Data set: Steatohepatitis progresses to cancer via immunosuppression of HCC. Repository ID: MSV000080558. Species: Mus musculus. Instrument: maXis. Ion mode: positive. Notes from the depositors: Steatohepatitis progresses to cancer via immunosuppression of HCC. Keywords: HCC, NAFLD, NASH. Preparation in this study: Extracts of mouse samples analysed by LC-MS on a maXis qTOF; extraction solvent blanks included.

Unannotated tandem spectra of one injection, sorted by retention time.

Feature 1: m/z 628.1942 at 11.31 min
223.062:56 225.042:46 285.007:47 299.060:45 355.068:66 356.068:21 359.026:25 371.098:100 372.104:27 445.112:26

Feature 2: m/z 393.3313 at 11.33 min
79.057:5 89.064:5 132.968:6 279.159:6 323.253:7 329.851:5 378.372:5 391.255:7 391.319:12 393.330:100

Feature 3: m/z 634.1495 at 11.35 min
81.071:18 123.117:22 225.056:19 299.177:25 358.072:20 374.093:25 630.475:23 631.443:41 632.468:33 634.147:100

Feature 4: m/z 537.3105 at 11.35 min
133.035:3 160.993:3 223.170:3 251.174:3 292.959:3 318.211:5 481.338:3 499.447:3 535.409:9 537.310:100

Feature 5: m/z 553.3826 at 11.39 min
123.117:19 137.140:11 275.118:10 275.159:100 276.165:20 277.173:11 447.362:13 551.338:32 551.386:12 553.382:99

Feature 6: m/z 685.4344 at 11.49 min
86.103:5 131.085:5 325.154:8 327.074:5 349.224:5 487.290:7 681.559:5 683.484:9 683.532:8 685.441:100

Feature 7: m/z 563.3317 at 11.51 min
119.085:4 147.113:4 221.154:3 263.235:4 559.476:4 560.401:6 560.478:11 561.404:9 561.484:24 563.334:100

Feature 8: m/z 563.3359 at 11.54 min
81.071:4 95.084:7 444.352:4 480.362:3 529.421:3 548.538:3 560.464:6 561.413:6 561.492:26 563.332:100

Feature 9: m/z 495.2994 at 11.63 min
494.564:17 495.185:1 495.298:100 495.569:4

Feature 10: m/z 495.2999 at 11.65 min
95.085:1 184.072:1 493.346:1 495.299:100

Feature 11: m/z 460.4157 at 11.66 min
121.100:71 128.116:67 133.102:65 135.112:70 147.117:73 149.128:73 189.177:62 233.226:100 425.374:82 434.875:58

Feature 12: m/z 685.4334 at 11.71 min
127.945:4 184.073:5 267.173:4 272.201:4 645.448:4 682.480:9 683.421:9 683.487:8 683.539:12 685.437:100
